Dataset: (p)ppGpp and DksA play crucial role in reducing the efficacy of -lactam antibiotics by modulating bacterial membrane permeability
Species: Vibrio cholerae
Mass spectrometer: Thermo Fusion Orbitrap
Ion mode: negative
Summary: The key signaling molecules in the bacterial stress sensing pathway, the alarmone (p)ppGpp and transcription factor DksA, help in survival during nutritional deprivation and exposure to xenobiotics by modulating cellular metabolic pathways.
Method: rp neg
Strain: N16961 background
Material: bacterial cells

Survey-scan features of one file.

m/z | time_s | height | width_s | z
269.0057 | 699 | 6.7e3 | 92 | -
237.0357 | 699 | 5.2e3 | 12 | -
577.2761 | 701 | 3.4e4 | 11 | -
717.4719 | 701 | 2.6e4 | 28 | -
405.0167 | 701 | 2.2e4 | 94 | -
82.9540 | 701 | 2.2e4 | 39 | -
423.0074 | 701 | 2.1e4 | 71 | -
574.4227 | 701 | 1.9e4 | 7 | -
321.2203 | 701 | 1.7e4 | 7 | -
132.9424 | 701 | 1.7e4 | 48 | -
250.9950 | 701 | 1.3e4 | 73 | -
222.9836 | 701 | 1.1e4 | 60 | -
499.0200 | 701 | 1.0e4 | 46 | -
485.0044 | 701 | 1.0e4 | 53 | -
567.0074 | 701 | 8.6e3 | 60 | -
289.0081 | 701 | 8.1e3 | 60 | -
269.0019 | 701 | 7.0e3 | 14 | -
235.0001 | 701 | 6.7e3 | 48 | -
584.9979 | 701 | 6.6e3 | 11 | -
595.0223 | 701 | 6.5e3 | 7 | -
430.9958 | 701 | 5.4e3 | 14 | -
130.9835 | 703 | 3.1e4 | 64 | -
128.9496 | 703 | 2.5e4 | 44 | -
180.9893 | 703 | 2.1e4 | 82 | -
387.0262 | 703 | 1.7e4 | 66 | -
505.0104 | 703 | 1.6e4 | 66 | -
245.0017 | 703 | 1.5e4 | 83 | -
218.9887 | 703 | 1.3e4 | 20 | -
200.9980 | 703 | 1.2e4 | 62 | -
338.9885 | 703 | 1.1e4 | 52 | -
224.9957 | 703 | 1.1e4 | 97 | -
483.0086 | 703 | 1.1e4 | 46 | -
369.0356 | 703 | 1.0e4 | 46 | -
417.0168 | 703 | 9.8e3 | 90 | -
333.0183 | 703 | 9.8e3 | 99 | -
208.9843 | 703 | 9.6e3 | 64 | -
204.9930 | 703 | 9.3e3 | 71 | -
565.0114 | 703 | 8.6e3 | 44 | -
420.9919 | 703 | 8.2e3 | 60 | -
761.4981 | 703 | 8.2e3 | 30 | -
383.0150 | 703 | 8.1e3 | 69 | -
227.9668 | 703 | 8.1e3 | 55 | -
103.0035 | 703 | 7.3e3 | 25 | -
468.9926 | 703 | 6.8e3 | 16 | -
90.0276 | 703 | 6.5e3 | 21 | -
479.0139 | 703 | 5.7e3 | 9 | -
223.0200 | 705 | 1.8e4 | 67 | -
159.0074 | 705 | 1.7e4 | 86 | -
98.9390 | 705 | 1.7e4 | 59 | -
433.0116 | 705 | 1.0e4 | 67 | -
385.0104 | 705 | 1.0e4 | 73 | -
228.9636 | 705 | 9.8e3 | 59 | -
150.9987 | 705 | 9.8e3 | 60 | -
133.0080 | 705 | 8.6e3 | 80 | -
152.9968 | 705 | 8.3e3 | 66 | -
779.5203 | 705 | 7.9e3 | 23 | -
613.0123 | 705 | 6.4e3 | 16 | -
257.0055 | 705 | 6.0e3 | 16 | -
693.4728 | 706 | 2.2e4 | 30 | -
192.9894 | 706 | 1.6e4 | 74 | -
212.9956 | 706 | 1.5e4 | 88 | -
828.4884 | 706 | 1.4e4 | 21 | 1
303.0074 | 706 | 1.2e4 | 71 | -
418.9964 | 706 | 1.1e4 | 50 | -
875.4609 | 706 | 1.0e4 | 12 | -
301.0120 | 706 | 8.3e3 | 66 | -
735.4823 | 706 | 7.9e3 | 25 | -
912.4542 | 708 | 2.9e4 | 20 | 1
159.9792 | 708 | 2.5e4 | 64 | -
772.4669 | 708 | 2.4e4 | 25 | 1
168.9893 | 708 | 2.1e4 | 76 | -
799.4872 | 708 | 1.7e4 | 18 | 1
718.4758 | 708 | 1.3e4 | 28 | -
441.1267 | 708 | 1.1e4 | 19 | -
849.4449 | 708 | 9.7e3 | 16 | -
118.9924 | 708 | 9.6e3 | 110 | -
387.1146 | 708 | 8.8e3 | 85 | -
160.9762 | 710 | 3.2e4 | 55 | -
218.9824 | 710 | 2.1e4 | 32 | -
173.9261 | 710 | 1.7e4 | 23 | -
980.4411 | 710 | 1.1e4 | 18 | 1
145.9234 | 710 | 8.7e3 | 21 | -
840.4539 | 710 | 7.9e3 | 9 | -
676.4931 | 710 | 7.4e3 | 14 | -
272.9591 | 710 | 7.4e3 | 14 | -
974.4246 | 710 | 7.4e3 | 9 | -
902.4248 | 710 | 7.0e3 | 7 | -
244.9479 | 710 | 5.5e3 | 28 | -
777.5041 | 712 | 3.4e4 | 19 | 1
113.9261 | 712 | 3.3e4 | 62 | -
212.9792 | 712 | 1.1e4 | 57 | -
455.1424 | 712 | 1.1e4 | 14 | -
126.8809 | 712 | 1.0e4 | 20 | -
918.4709 | 712 | 1.0e4 | 16 | -
260.9023 | 712 | 1.0e4 | 25 | -
834.4379 | 712 | 9.4e3 | 7 | -
308.9071 | 712 | 9.3e3 | 21 | -
246.9366 | 712 | 8.1e3 | 46 | -
899.5069 | 712 | 7.8e3 | 21 | -
814.4339 | 712 | 7.6e3 | 21 | -
